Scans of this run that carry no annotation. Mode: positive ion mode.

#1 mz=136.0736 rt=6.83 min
Very strong [> 70 %]: 136.0717 | Strong [30–70 %]: 89.0541; 117.9550; 117.9982

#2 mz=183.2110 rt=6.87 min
Very strong [> 70 %]: 85.0998; 161.9646 | Strong [30–70 %]: 116.9660; 117.9831; 119.9565; 124.0365; 124.0520; 125.0363; 125.0794; 126.0240; 139.9879; 140.9658; 157.9740; 162.0102; 173.1112; 179.9873 | Medium [10–30 %]: 127.1402 | Weak [≤ 10 %]: 143.9558

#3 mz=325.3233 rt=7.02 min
Very strong [> 70 %]: 325.3240 | Strong [30–70 %]: 80.9468; 99.1154; 101.0687; 154.9597; 177.1127; 212.0986; 247.1224; 253.9606; 267.1593; 323.3033 | Medium [10–30 %]: 123.1148; 182.9063; 267.2646; 268.1221; 269.2072; 282.3135; 285.2810

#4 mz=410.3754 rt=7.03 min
Very strong [> 70 %]: 376.3267; 410.3747 | Strong [30–70 %]: 91.0577; 162.0101; 209.1757; 227.2126; 233.2338; 269.2562; 275.0978; 314.8912; 322.2616; 340.3063; 351.3460; 362.3348; 365.3345; 386.9603; 408.1548; 408.4039

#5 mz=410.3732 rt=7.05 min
Very strong [> 70 %]: 300.1930; 376.3212; 410.3792 | Strong [30–70 %]: 137.1374; 140.1103; 165.9206; 174.9946; 177.1606; 196.9857; 226.2130; 307.0697; 369.2290; 371.1558; 377.3184; 379.7941; 392.3702; 393.3540; 395.2174

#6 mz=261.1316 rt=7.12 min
Very strong [> 70 %]: 261.1294 | Medium [10–30 %]: 125.0348; 157.9837; 165.0073; 198.2206; 202.0062; 227.1196; 242.1221 | Weak [≤ 10 %]: 168.0824

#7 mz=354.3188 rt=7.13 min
Very strong [> 70 %]: 331.3015 | Strong [30–70 %]: 332.3017; 354.3175 | Medium [10–30 %]: 82.9446; 97.0440; 99.0608; 111.0625; 113.0754; 127.0918; 172.0951; 294.2937; 296.2855; 303.1972; 320.2625; 332.7568; 338.3114; 349.3849; 352.3270

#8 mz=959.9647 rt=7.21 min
Very strong [> 70 %]: 820.8196; 936.5633; 959.9664 | Strong [30–70 %]: 363.9112; 409.1519; 411.9742; 413.1186; 450.8156; 478.1935; 504.1796; 539.2045; 563.3651; 578.8827; 686.8691; 726.9227; 740.2123; 778.1502; 890.2397

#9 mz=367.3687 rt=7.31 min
Very strong [> 70 %]: 107.9664; 124.0895; 164.9255; 172.0948; 211.2393; 212.0839; 294.2114; 351.3494; 365.3593 | Strong [30–70 %]: 123.1213; 222.1996; 224.0795; 254.1029; 268.2976; 307.2572; 324.3724; 350.3522; 353.2301

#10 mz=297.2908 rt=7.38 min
Very strong [> 70 %]: 210.9191; 245.2322; 297.2946 | Strong [30–70 %]: 156.1799; 170.9469; 182.1544; 192.9188; 195.1288; 239.1125; 257.2475; 278.2563 | Medium [10–30 %]: 184.8990; 211.2426 | Weak [≤ 10 %]: 131.9602; 225.2541

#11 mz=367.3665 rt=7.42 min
Very strong [> 70 %]: 367.3654 | Strong [30–70 %]: 111.0790; 129.1001; 193.1338; 216.9057; 225.8836; 240.2569; 272.1933; 299.2009; 306.3133; 331.3178; 353.3420 | Medium [10–30 %]: 100.1074; 237.0657; 255.0767; 286.8374; 308.9181; 333.3185

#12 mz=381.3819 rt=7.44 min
Very strong [> 70 %]: 381.3793 | Strong [30–70 %]: 155.0583; 158.0209; 167.1284; 219.1754; 250.2130; 251.1951; 320.2615; 321.3013; 338.3455; 358.8378 | Medium [10–30 %]: 311.1827; 319.1169; 322.9641; 339.2353; 362.3444; 364.9384; 379.1884

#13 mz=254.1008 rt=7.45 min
Very strong [> 70 %]: 172.0941; 254.1017 | Strong [30–70 %]: 84.0927; 131.0682; 141.0243; 173.0949; 193.9993; 194.8643; 196.1152 | Medium [10–30 %]: 194.0735; 235.0981; 239.1503 | Weak [≤ 10 %]: 199.1955

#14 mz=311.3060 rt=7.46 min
Very strong [> 70 %]: 311.3041 | Strong [30–70 %]: 189.1181; 238.2273; 253.2004; 266.2790; 268.2942; 292.2197; 309.1453; 309.2782 | Medium [10–30 %]: 146.9793; 243.9413; 277.1060 | Weak [≤ 10 %]: 167.0412; 199.8979; 260.3205; 309.3516

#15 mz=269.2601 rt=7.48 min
Very strong [> 70 %]: 269.2632 | Strong [30–70 %]: 123.1106; 138.0283; 186.1149; 195.0844; 227.2609 | Medium [10–30 %]: 158.1566; 227.9838; 247.0852; 252.1961; 253.2264 | Weak [≤ 10 %]: 75.9810; 144.9763; 223.8986; 225.2572; 229.2373; 229.9965

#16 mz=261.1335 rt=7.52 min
Very strong [> 70 %]: 261.1336 | Strong [30–70 %]: 123.0093; 183.0952; 200.9149; 203.0397 | Medium [10–30 %]: 120.9387; 173.1300; 219.8831; 237.0331

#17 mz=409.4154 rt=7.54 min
Very strong [> 70 %]: 409.4136 | Strong [30–70 %]: 100.0760; 121.0961; 133.0957; 135.0132; 139.9835; 159.1159; 175.1106; 184.8885; 211.1939; 221.1732; 250.1735; 315.2944; 338.3447; 350.3505; 362.3396; 368.4239; 392.4021

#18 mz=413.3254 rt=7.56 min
Very strong [> 70 %]: 413.3240 | Medium [10–30 %]: 83.0245; 155.9369; 184.8805; 190.9938; 195.0931; 224.0745; 236.9444; 250.8439; 295.2264; 319.3177; 343.2148; 348.3239; 357.1999; 365.1799; 371.1577; 411.2185; 411.3672

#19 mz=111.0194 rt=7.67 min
Very strong [> 70 %]: 100.0117 | Strong [30–70 %]: 88.0025; 98.0079; 109.0163 | Weak [≤ 10 %]: 108.9685

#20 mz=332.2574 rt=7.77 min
Very strong [> 70 %]: 332.2574 | Medium [10–30 %]: 82.9445; 155.0585; 156.9508; 166.0970; 170.1753; 201.1169; 203.0784; 228.1003; 232.1114; 233.0908; 253.9539; 266.2595; 271.0503; 286.2586; 288.2670; 330.3235 | Weak [≤ 10 %]: 192.9460

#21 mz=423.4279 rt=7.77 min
Very strong [> 70 %]: 423.4225 | Strong [30–70 %]: 96.0378; 117.0711; 133.0905; 164.9306; 184.2071; 194.9340; 195.0894; 195.1644; 222.0869; 257.0142; 295.2045; 309.1943; 313.2066; 339.1808; 393.3451; 405.3480; 421.2393

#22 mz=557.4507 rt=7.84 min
Very strong [> 70 %]: 301.2112 | Strong [30–70 %]: 302.2185 | Medium [10–30 %]: 149.0428; 167.9446; 224.0589; 227.0478; 233.1731; 254.1444; 291.2083; 300.8130; 372.1053; 413.9431; 484.3080; 497.2741; 498.2804; 537.4236; 537.4651; 555.8397

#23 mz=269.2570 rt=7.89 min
Very strong [> 70 %]: 100.9766; 150.0588; 172.0999; 186.1147; 189.1509; 197.1749; 241.1977 | Strong [30–70 %]: 121.0978; 140.9017; 184.2070; 202.1388; 208.0152; 224.1954; 251.0977; 251.1261 | Medium [10–30 %]: 198.1588 | Weak [≤ 10 %]: 181.7838

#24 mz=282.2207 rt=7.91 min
Very strong [> 70 %]: 282.2197 | Medium [10–30 %]: 80.9466; 107.0859; 128.1056; 134.1042; 153.1259; 168.0524; 183.1022; 184.1124; 191.1796; 200.1310; 210.1250; 211.1436; 224.0702; 242.2453; 247.2436; 266.1554; 280.7149

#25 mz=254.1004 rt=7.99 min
Very strong [> 70 %]: 172.0937 | Strong [30–70 %]: 95.0853; 99.1191; 173.0991; 186.1386; 194.0784; 237.1298; 237.1512; 239.1554; 254.1020 | Medium [10–30 %]: 143.0136; 236.9981

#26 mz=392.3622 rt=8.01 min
Very strong [> 70 %]: 392.3598 | Strong [30–70 %]: 217.9462; 247.9476; 271.1019; 281.1382; 307.1766; 349.1907; 349.3581; 353.2558 | Medium [10–30 %]: 123.1189; 195.1170; 199.0051; 234.1328; 281.2515; 320.3008; 349.2910; 351.3377; 377.2321

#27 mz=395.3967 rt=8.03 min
Very strong [> 70 %]: 145.0188; 184.8929; 298.1080; 353.2845 | Strong [30–70 %]: 132.9918; 157.0328; 225.9760; 238.2240; 281.2448; 292.1956; 296.1067; 303.1305; 303.2309; 335.2775; 350.3467; 350.3664; 351.1700; 379.3085

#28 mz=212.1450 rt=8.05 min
Very strong [> 70 %]: 212.1411 | Medium [10–30 %]: 83.0258; 140.0462; 152.0698; 165.9815; 170.0817; 170.1881; 172.0841; 173.0845; 195.0948 | Weak [≤ 10 %]: 89.9472; 143.9506; 152.8504

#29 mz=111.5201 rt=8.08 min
Very strong [> 70 %]: 78.9952; 88.0005; 97.0868; 100.0158; 101.0104; 106.0187; 110.0128 | Strong [30–70 %]: 96.9262

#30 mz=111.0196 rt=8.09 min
Very strong [> 70 %]: 91.0101; 97.0072; 98.9608; 100.0134; 106.0115; 111.0182 | Strong [30–70 %]: 88.9994; 99.9562; 100.9546; 109.0162 | Weak [≤ 10 %]: 108.1027

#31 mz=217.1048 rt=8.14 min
Very strong [> 70 %]: 217.1065 | Strong [30–70 %]: 116.0005; 159.0881; 175.0920; 189.1164

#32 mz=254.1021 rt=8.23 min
Very strong [> 70 %]: 172.0974; 254.1036 | Strong [30–70 %]: 113.0959; 116.9489; 131.0642; 134.0031; 162.0509; 194.1387; 195.1845; 204.8680; 207.1508; 238.2220; 239.1454 | Medium [10–30 %]: 116.9661; 230.9021 | Weak [≤ 10 %]: 94.9210; 177.2030; 199.2216

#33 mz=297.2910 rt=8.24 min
Very strong [> 70 %]: 297.2888 | Strong [30–70 %]: 172.0614; 184.8937; 257.2459; 269.2208 | Medium [10–30 %]: 90.9820; 103.0755; 162.9024; 185.0695; 206.0392; 222.2269; 234.0182; 243.9017; 258.2564; 264.1364; 275.2566; 281.2594; 282.1503

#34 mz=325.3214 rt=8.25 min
Very strong [> 70 %]: 325.3244 | Strong [30–70 %]: 323.3048 | Medium [10–30 %]: 129.1026; 250.1729; 256.9000; 263.2386; 266.2990; 268.2069; 271.2632; 279.9169; 285.2711; 288.7302 | Weak [≤ 10 %]: 185.0963; 201.1060; 290.2660; 299.7796

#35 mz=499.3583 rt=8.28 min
Very strong [> 70 %]: 499.3590 | Medium [10–30 %]: 117.0518; 132.9921; 168.0373; 182.8982; 188.0126; 188.9789; 226.9475; 268.3206; 295.9192; 301.1889; 342.3006; 362.3574; 388.3458; 454.3595; 489.3920; 497.3630; 497.3941

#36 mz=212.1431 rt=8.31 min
Very strong [> 70 %]: 212.1400 | Strong [30–70 %]: 169.0825; 170.1908; 194.1021 | Medium [10–30 %]: 170.9413 | Weak [≤ 10 %]: 74.9858

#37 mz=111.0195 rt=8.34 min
Very strong [> 70 %]: 100.0123 | Strong [30–70 %]: 91.0043; 92.0055; 98.0057; 106.0114; 109.0186; 111.0201 | Medium [10–30 %]: 99.9123; 99.9481; 108.9748 | Weak [≤ 10 %]: 109.1095

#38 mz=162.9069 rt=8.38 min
Very strong [> 70 %]: 162.9092 | Strong [30–70 %]: 99.9641; 137.0344; 144.9757; 145.9780; 146.0765; 157.1149

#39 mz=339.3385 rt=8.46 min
Very strong [> 70 %]: 339.3385 | Medium [10–30 %]: 96.0927; 107.0905; 125.1308; 152.0485; 171.1474; 199.1882; 199.9634; 210.1925; 212.0471; 241.1463; 256.2647; 273.0250; 308.0604; 322.3159; 337.1986; 337.3229 | Weak [≤ 10 %]: 299.2194

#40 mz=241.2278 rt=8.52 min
Very strong [> 70 %]: 241.2310 | Strong [30–70 %]: 171.1523; 198.2321; 230.0809 | Medium [10–30 %]: 85.1005; 111.1003; 115.9661; 127.1515; 155.0515; 172.0957; 174.0150; 207.0992; 239.1433 | Weak [≤ 10 %]: 81.1008; 94.1322; 131.8940

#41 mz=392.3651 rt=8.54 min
Very strong [> 70 %]: 150.0323; 155.1207; 174.1159; 182.1919; 213.1975; 224.1215; 277.8384; 309.8489; 331.1665; 348.3786; 348.9911; 350.3766; 362.0512; 374.2349 | Strong [30–70 %]: 116.0517; 158.9650; 167.0775; 200.1429

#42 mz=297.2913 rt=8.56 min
Very strong [> 70 %]: 297.2911 | Medium [10–30 %]: 90.9781; 101.0686; 124.0475; 129.0596; 162.9985; 172.0976; 184.8923; 197.0942; 213.1858; 227.2155; 235.9042; 252.8754; 254.1190; 255.2739; 257.2408; 263.2513; 270.1278

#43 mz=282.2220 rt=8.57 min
Very strong [> 70 %]: 282.2214 | Strong [30–70 %]: 243.1379; 266.1041 | Medium [10–30 %]: 123.1104; 139.1093; 185.0583; 205.1892; 205.9874; 209.0922; 211.1326; 213.1248; 224.0767; 236.0691; 241.0159; 265.2551; 266.2079 | Weak [≤ 10 %]: 212.2405

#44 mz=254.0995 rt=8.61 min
Very strong [> 70 %]: 172.0990 | Strong [30–70 %]: 88.0456; 124.0719; 150.0494; 254.0987 | Medium [10–30 %]: 127.1088; 129.0935; 155.1281; 156.9909; 186.1147; 187.0136; 188.0727; 199.0839; 207.1105; 208.1160; 211.2252; 235.1263; 237.0876

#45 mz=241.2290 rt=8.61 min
Very strong [> 70 %]: 198.2264; 241.2280 | Strong [30–70 %]: 109.1016; 121.1002; 123.0972; 130.1075; 137.0791; 138.1450; 156.9870; 170.0978; 176.0771; 185.0773; 200.2357 | Medium [10–30 %]: 109.0767

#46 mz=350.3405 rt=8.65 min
Very strong [> 70 %]: 350.3420 | Medium [10–30 %]: 97.1047; 114.0924; 133.1069; 137.1294; 264.0715; 305.0834 | Weak [≤ 10 %]: 85.0877; 98.1065; 125.1298; 152.1463; 154.1293; 182.1570; 223.0988; 226.9498; 266.1432; 292.1659; 335.1038

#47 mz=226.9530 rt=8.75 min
Very strong [> 70 %]: 90.9766 | Strong [30–70 %]: 109.0996; 158.9671; 166.1640; 181.9747; 184.9964; 208.1621; 211.1301 | Medium [10–30 %]: 130.9732; 135.1031; 143.9559; 163.9904; 168.0376; 197.1197; 225.0842 | Weak [≤ 10 %]: 128.9604

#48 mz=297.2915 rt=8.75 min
Very strong [> 70 %]: 297.2932 | Medium [10–30 %]: 111.1129; 121.0960; 142.0491; 184.8894; 187.1171; 196.1216; 229.0086; 235.9168; 250.8812; 252.8812; 264.2656; 271.2372; 281.1392 | Weak [≤ 10 %]: 233.9026; 282.2036

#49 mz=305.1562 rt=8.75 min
Very strong [> 70 %]: 305.1562 | Medium [10–30 %]: 80.9487; 90.9801; 137.1118; 235.1997; 238.9282; 247.8891; 257.9049; 262.8293; 263.0388; 263.9457; 265.1908; 272.2040; 287.1515; 303.1040 | Weak [≤ 10 %]: 222.8645; 303.2044; 303.2390

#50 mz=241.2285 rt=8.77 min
Very strong [> 70 %]: 241.2294 | Strong [30–70 %]: 198.2247; 222.1142 | Medium [10–30 %]: 113.1297; 150.0008; 155.1184; 160.0852; 182.0123; 184.1159; 184.8856; 184.9045; 197.1727; 199.2257; 204.9020; 208.0990; 225.1051; 226.1324 | Weak [≤ 10 %]: 124.1474

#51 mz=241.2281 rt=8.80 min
Very strong [> 70 %]: 241.2284 | Medium [10–30 %]: 113.1363; 161.1384; 178.9620; 184.8937; 198.2199; 201.1513

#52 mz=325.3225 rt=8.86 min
Very strong [> 70 %]: 325.3209 | Medium [10–30 %]: 115.0751; 125.1363; 127.1516; 158.9603; 186.1042; 199.1824; 204.1458; 239.0912; 254.1797; 256.9672; 268.1616; 279.9106; 297.1969; 302.8273; 305.2123; 323.1979; 323.3097

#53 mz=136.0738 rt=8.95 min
Very strong [> 70 %]: 136.0748 | Medium [10–30 %]: 95.0586; 116.9682; 117.9616; 119.0633; 133.9778

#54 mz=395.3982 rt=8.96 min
Very strong [> 70 %]: 158.9636; 350.3797; 393.3655; 395.4019 | Strong [30–70 %]: 85.1025; 98.0968; 99.1215; 113.1424; 132.9809; 164.8622; 165.1227; 197.0639; 198.0616; 268.1226; 295.1918; 314.1760; 354.3830; 393.1981

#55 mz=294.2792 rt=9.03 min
Very strong [> 70 %]: 294.2819 | Strong [30–70 %]: 90.9750; 158.9678 | Medium [10–30 %]: 121.0982; 123.1150; 142.1227; 159.9695; 167.0495; 169.0702; 223.1882; 225.8784; 226.9549; 238.0716; 238.1146; 250.2581; 256.2633; 264.1203; 278.1803

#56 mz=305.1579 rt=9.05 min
Very strong [> 70 %]: 305.1586 | Medium [10–30 %]: 80.9469; 107.9749; 201.1316; 203.1244; 233.1128; 235.1327; 246.0613; 249.1366; 258.8222; 298.9166; 303.1543 | Weak [≤ 10 %]: 131.9809; 178.9302; 248.1553; 251.0325; 287.1449

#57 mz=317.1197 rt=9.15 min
Very strong [> 70 %]: 317.1202 | Strong [30–70 %]: 80.9451; 184.9073; 190.9020; 203.1017; 213.1224; 246.8104; 273.1759; 302.1772 | Medium [10–30 %]: 124.0876; 148.9314; 184.8883; 189.0313; 206.0849; 251.9878; 263.1647; 274.1857; 276.3099

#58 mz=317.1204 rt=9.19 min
Very strong [> 70 %]: 90.9744; 317.1249 | Strong [30–70 %]: 80.9460; 107.9832; 125.0885; 130.0647; 158.9678; 184.8910; 189.0258; 201.8626; 206.0877; 214.1045; 219.1699; 231.0622; 259.1142; 274.1856; 274.2186; 283.1866

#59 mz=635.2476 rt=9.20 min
Very strong [> 70 %]: 635.2416 | Strong [30–70 %]: 135.0038; 184.8856; 223.1466; 226.9493; 230.9685; 265.2621; 322.8084; 352.1409; 361.3333; 365.1262; 432.8511; 441.9070; 501.4918; 596.8730; 632.3234; 632.8227 | Medium [10–30 %]: 117.0908

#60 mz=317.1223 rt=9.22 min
Very strong [> 70 %]: 317.1201 | Strong [30–70 %]: 80.9458; 129.0689; 146.0821; 151.1231; 160.1104; 185.8899; 202.9997; 231.1257; 245.0955; 269.8703 | Medium [10–30 %]: 271.1194; 315.1811 | Weak [≤ 10 %]: 156.8541; 158.9402; 218.0587; 242.2619; 273.2088

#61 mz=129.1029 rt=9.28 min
Very strong [> 70 %]: 129.1028 | Weak [≤ 10 %]: 128.0769; 128.1084; 129.0580

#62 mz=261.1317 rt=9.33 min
Very strong [> 70 %]: 261.1323 | Medium [10–30 %]: 251.1207 | Weak [≤ 10 %]: 80.9474; 90.9820; 118.9418; 135.0015; 158.9628; 214.1453; 216.0377; 259.1134; 259.2510

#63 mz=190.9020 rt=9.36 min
Very strong [> 70 %]: 89.9947; 130.0851; 131.0847 | Strong [30–70 %]: 119.0459; 150.0983; 167.9449

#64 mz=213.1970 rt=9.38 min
Very strong [> 70 %]: 130.0896; 140.0398; 153.1044; 170.1032; 171.1056 | Strong [30–70 %]: 130.0533; 156.0484; 166.0309; 168.1408; 170.1888; 173.0983; 174.1174; 180.0809 | Medium [10–30 %]: 195.0956

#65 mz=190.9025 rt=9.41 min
Very strong [> 70 %]: 130.0873; 131.0906; 132.0951; 161.0905 | Strong [30–70 %]: 144.0967; 163.0983; 175.1026 | Weak [≤ 10 %]: 138.8190

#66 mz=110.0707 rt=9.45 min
Very strong [> 70 %]: 108.5183; 110.0721 | Medium [10–30 %]: 99.5118; 100.5100 | Weak [≤ 10 %]: 95.5418; 106.4372

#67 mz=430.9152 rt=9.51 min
Very strong [> 70 %]: 226.9506 | Strong [30–70 %]: 90.9775; 254.1480; 362.9327 | Medium [10–30 %]: 82.9429; 129.1028; 133.0887; 149.1328; 158.9624; 213.1572; 234.9254; 235.9138; 252.8691; 265.1552; 363.9477; 391.9124; 415.2685; 429.3128

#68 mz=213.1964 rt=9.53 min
Very strong [> 70 %]: 213.1959 | Medium [10–30 %]: 94.0601; 120.0633; 135.1055; 170.1888; 173.0879; 195.1321; 196.0994 | Weak [≤ 10 %]: 145.0434

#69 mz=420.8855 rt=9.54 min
Very strong [> 70 %]: 90.9777; 218.9191; 376.3239 | Strong [30–70 %]: 127.1112; 136.0709; 177.1607; 216.9283; 229.1832; 252.0793; 264.2237; 284.0805; 293.0165; 295.1918; 335.1188; 336.3683; 393.3416; 419.2436; 419.3737

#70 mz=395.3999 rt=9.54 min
Very strong [> 70 %]: 395.4015 | Strong [30–70 %]: 85.1025; 146.9605; 155.1803; 165.1610; 196.1774; 200.9484; 226.9535; 253.1379; 275.2731; 280.2666; 350.3560; 357.1467; 378.3594; 379.3334; 393.1768; 393.2061; 393.3733

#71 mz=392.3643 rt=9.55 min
Very strong [> 70 %]: 132.0814; 158.9653; 349.3637; 379.7788; 390.3096; 392.3647 | Strong [30–70 %]: 93.0705; 149.1377; 180.0809; 184.9884; 192.1741; 195.1262; 195.1845; 306.2761; 310.1819; 322.8763; 326.1713; 375.3786

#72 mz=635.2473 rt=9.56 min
Very strong [> 70 %]: 635.2562 | Strong [30–70 %]: 87.0504; 226.9488; 263.1647; 362.9319; 398.9138; 563.2288 | Medium [10–30 %]: 158.9642; 180.9758; 186.9078; 205.0330; 294.9391; 376.1494; 407.1599; 430.9088; 477.1902; 521.2278; 616.6033

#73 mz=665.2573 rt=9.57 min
Very strong [> 70 %]: 485.3726; 550.2626; 665.2626 | Strong [30–70 %]: 90.9763; 175.9481; 242.8626; 256.8174; 419.1458; 422.8907; 462.7903; 478.7332; 529.9105; 550.7898; 590.5510; 610.7031; 622.2563; 661.6722; 663.4662

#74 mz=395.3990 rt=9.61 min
Very strong [> 70 %]: 395.3997 | Strong [30–70 %]: 90.9782; 124.0743; 155.1853; 158.9665; 393.2144; 393.3953 | Medium [10–30 %]: 112.1148; 124.1120; 139.1448; 153.1610; 200.9540; 207.2109; 212.2032; 213.0179; 220.9631; 334.3040; 350.3895

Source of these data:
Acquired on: maXis
Sample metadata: run type: blank; method: C18 reversed-phase, positive mode, maXis
Data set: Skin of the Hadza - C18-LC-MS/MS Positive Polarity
